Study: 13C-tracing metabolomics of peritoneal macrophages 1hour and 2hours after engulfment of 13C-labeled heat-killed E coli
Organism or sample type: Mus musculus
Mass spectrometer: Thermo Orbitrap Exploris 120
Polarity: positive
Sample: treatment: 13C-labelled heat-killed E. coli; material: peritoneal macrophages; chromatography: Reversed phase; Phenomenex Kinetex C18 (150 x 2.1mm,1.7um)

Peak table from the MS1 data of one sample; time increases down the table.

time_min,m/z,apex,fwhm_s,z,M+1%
4.05,170.469,1.7e5,5,-,-
4.05,190.003,1.4e5,12,-,-
4.05,174.957,9.3e4,5,-,-
4.05,175.492,8.8e4,1,-,-
4.05,135.945,7.3e4,7,-,-
4.05,332.887,6.0e4,3,-,-
4.05,290.913,5.4e4,3,-,-
4.06,89.011,1.8e5,3,-,-
4.06,236.939,1.5e5,8,-,-
4.06,190.993,1.1e5,12,-,-
4.06,121.065,8.2e4,6,-,-
4.06,120.025,7.8e4,3,-,-
4.06,111.549,7.4e4,5,-,-
4.06,109.524,3.3e5,2,-,-
4.06,78.500,9.5e4,2,-,-
4.06,86.006,7.7e4,3,-,-
4.06,90.948,6.5e4,3,-,-
4.06,227.201,5.9e4,3,-,-
4.06,276.897,6.2e5,20,-,-
4.06,159.965,3.4e5,16,-,-
4.06,143.959,1.4e5,3,-,-
4.06,217.003,9.6e4,14,-,-
4.06,202.011,6.9e4,1,-,-
4.07,72.937,1.0e5,7,-,-
4.07,213.946,8.0e4,6,-,-
4.07,481.725,7.8e4,4,-,-
4.07,199.169,7.6e4,1,-,-
4.07,174.957,7.5e4,7,-,-
4.07,158.957,7.4e4,2,-,-
4.07,94.547,6.8e4,2,-,-
4.07,177.975,6.7e4,4,-,-
4.07,293.855,6.1e4,2,-,-
4.07,148.977,7.4e5,22,-,-
4.07,169.998,1.5e5,12,-,-
4.07,133.975,1.4e5,2,-,-
4.07,184.989,8.1e4,5,-,-
4.07,102.509,6.7e4,5,-,-
4.07,113.518,5.5e4,2,-,-
4.08,170.980,6.1e4,4,-,-
4.08,108.015,5.5e4,3,-,-
4.08,182.989,2.3e5,4,-,-
4.08,114.972,1.5e5,17,-,-
4.08,402.821,7.8e4,2,-,-
4.08,318.908,7.6e4,14,-,-
4.08,168.999,5.6e4,4,-,-
4.08,161.494,5.5e4,2,-,-
4.09,274.901,9.0e4,14,-,-
4.09,153.998,5.9e4,1,-,-
4.09,163.491,5.9e4,10,-,-
4.09,182.029,6.3e4,3,-,-
4.09,155.978,6.1e4,4,-,-
4.09,163.940,5.6e4,9,-,-
4.09,238.928,5.2e4,11,-,-
4.10,89.003,9.2e4,7,-,-
4.10,111.549,6.8e4,4,-,-
4.10,175.492,6.5e4,4,-,-
4.10,81.521,8.7e5,1,-,-
4.10,110.018,4.4e5,6,-,-
4.10,125.536,5.6e4,4,-,-
4.10,143.959,1.3e5,2,-,-
4.10,182.980,1.1e5,5,-,-
4.10,82.022,7.5e4,9,-,-
4.11,141.983,1.6e5,6,-,-
4.11,264.873,5.6e4,5,-,-
4.11,141.955,5.1e4,1,-,-
4.11,154.994,1.9e5,5,-,-
4.11,119.029,1.8e5,11,-,-
4.11,105.520,1.3e5,4,-,-
4.11,97.969,1.2e5,7,-,-
4.11,72.937,8.2e4,2,-,-
4.12,133.975,1.2e5,2,-,-
4.12,154.986,9.4e4,5,-,-
4.12,120.026,6.8e4,4,-,-
4.12,102.533,6.3e4,2,-,-
4.12,113.518,6.1e4,2,-,-
4.12,97.992,5.7e4,4,-,-
4.12,81.521,9.9e5,2,-,-
4.12,99.011,5.8e5,6,-,-
4.12,162.998,1.4e5,14,-,-
4.12,355.876,9.2e4,1,-,-
4.12,303.904,8.1e4,9,-,-
4.12,173.985,6.5e4,7,-,-
4.12,288.919,5.8e4,7,-,-
4.12,209.013,5.4e4,4,-,-
4.12,138.495,5.3e4,6,-,-
4.13,184.986,1.1e6,2,-,-
4.13,143.959,1.2e5,2,-,-
4.13,135.970,6.3e4,7,-,-
4.13,120.037,6.2e4,2,-,-
4.13,336.803,5.4e4,9,-,-
4.13,175.090,5.1e4,4,-,-
4.13,329.918,6.4e4,5,-,-
4.14,156.991,6.7e5,6,-,-
4.14,182.991,8.4e4,5,-,-
4.14,241.216,7.2e4,5,-,-
4.14,202.012,7.2e4,4,-,-
4.14,193.930,9.9e4,24,-,-
4.14,86.006,7.0e4,4,-,-
4.14,109.516,6.9e4,9,-,-
4.14,318.792,5.3e4,12,-,-
4.15,89.011,1.3e5,12,-,-
4.15,190.988,7.1e4,19,-,-
4.15,182.990,6.8e4,2,-,-
4.15,131.035,6.3e4,2,-,-
4.15,81.521,1.0e6,1,-,-
4.15,184.986,9.7e5,1,-,-
4.15,78.500,5.6e4,3,-,-
4.15,72.937,6.5e4,2,-,-
4.15,89.003,5.9e4,10,-,-
4.15,254.949,5.9e4,2,-,-
4.16,234.957,1.5e5,24,-,-
4.16,201.991,8.7e4,4,-,-
4.16,154.995,7.4e4,4,-,-
4.16,185.984,6.9e4,11,-,-
4.16,145.954,6.4e4,12,-,-
4.16,161.970,1.0e5,12,-,-
4.16,120.037,5.3e4,2,-,-
4.18,312.943,5.6e4,5,-,-
4.18,108.023,5.0e4,4,-,-
4.18,184.986,9.4e5,3,-,-
4.18,288.893,5.2e4,5,-,-
4.19,68.993,1.1e6,1,-,-
4.19,114.967,2.3e5,12,1,12
4.19,97.969,7.8e4,11,-,-
4.19,120.037,5.9e4,10,-,-
4.19,227.201,6.1e4,5,-,-
4.19,81.521,9.6e5,4,-,-
4.21,68.993,1.0e6,2,-,-
4.22,143.959,1.2e5,3,-,-
4.22,184.989,5.4e4,6,-,-
4.23,173.001,1.1e5,25,-,-
4.23,211.941,5.9e4,13,-,-
4.23,174.957,5.7e4,16,-,-
4.23,91.028,1.1e5,6,-,-
4.23,143.959,9.4e4,2,-,-
4.23,101.011,8.1e4,5,-,-
4.23,163.984,7.4e4,2,-,-
4.24,81.521,9.2e5,4,-,-
4.24,87.004,8.9e5,30,-,-
4.24,182.988,1.9e5,2,-,-
4.24,154.993,9.0e4,3,-,-
4.24,69.495,6.4e4,11,-,-
4.24,177.975,5.0e4,11,-,-
4.24,68.994,9.7e5,4,-,-
4.28,95.044,8.2e4,4,-,-
4.28,98.016,1.3e5,7,-,-
4.29,133.975,9.4e4,2,-,-
4.29,184.986,6.7e5,1,-,-
4.30,156.991,3.5e5,5,-,-
4.30,182.988,1.2e5,1,-,-
4.32,118.528,1.1e6,15,-,-
4.32,78.500,5.7e4,5,-,-
4.32,172.956,6.7e5,2,1,6
4.32,101.012,8.5e4,2,-,-
4.32,83.061,6.7e4,8,-,-
4.32,182.991,5.1e4,2,-,-
4.33,143.959,9.2e4,3,-,-
4.33,182.988,9.1e4,1,-,-
4.35,87.004,8.5e5,8,-,-
4.36,100.510,1.2e6,4,-,-
4.36,119.029,9.3e4,1,-,-
4.36,109.023,9.2e5,1,-,-
4.37,101.012,6.1e4,3,-,-
4.37,90.507,7.5e5,3,-,-
4.37,156.991,2.7e5,1,-,-
4.37,133.975,8.1e4,8,-,-
4.38,100.510,1.1e6,2,-,-
4.38,109.023,9.0e5,2,-,-
4.38,90.507,5.9e5,1,-,-
4.39,143.959,8.9e4,3,-,-
4.40,102.034,1.1e6,2,-,-
4.40,90.507,7.2e5,3,-,-
4.40,184.986,5.9e5,2,-,-
4.40,172.956,6.2e5,11,1,4
4.41,83.536,7.9e4,8,-,-
4.42,81.521,9.3e5,4,-,-
4.42,68.993,6.0e5,2,-,-
4.42,184.986,5.4e5,5,-,-
4.42,87.004,8.1e5,4,-,-
4.42,112.520,1.1e5,4,-,-
4.43,82.537,7.0e5,24,-,-
4.44,98.016,1.0e5,9,-,-
4.44,131.974,1.1e6,5,-,-
4.44,102.034,9.8e5,2,-,-
4.44,101.011,6.2e4,4,-,-
4.44,78.501,5.2e4,3,-,-
4.46,143.959,8.7e4,9,-,-
4.46,182.988,5.4e4,2,-,-
4.46,84.081,1.1e6,9,-,-
4.46,100.510,1.0e6,2,-,-
4.46,100.014,1.9e5,8,-,-
4.48,79.018,2.3e5,12,-,-
4.48,101.011,6.2e4,8,-,-
4.49,81.521,8.6e5,3,-,-
4.49,112.520,1.1e5,2,-,-
4.49,181.996,9.1e4,3,-,-
4.51,112.018,1.0e6,1,-,-
4.51,141.114,2.9e5,31,-,-
4.51,156.991,1.7e5,1,-,-
4.51,87.004,9.1e5,5,-,-
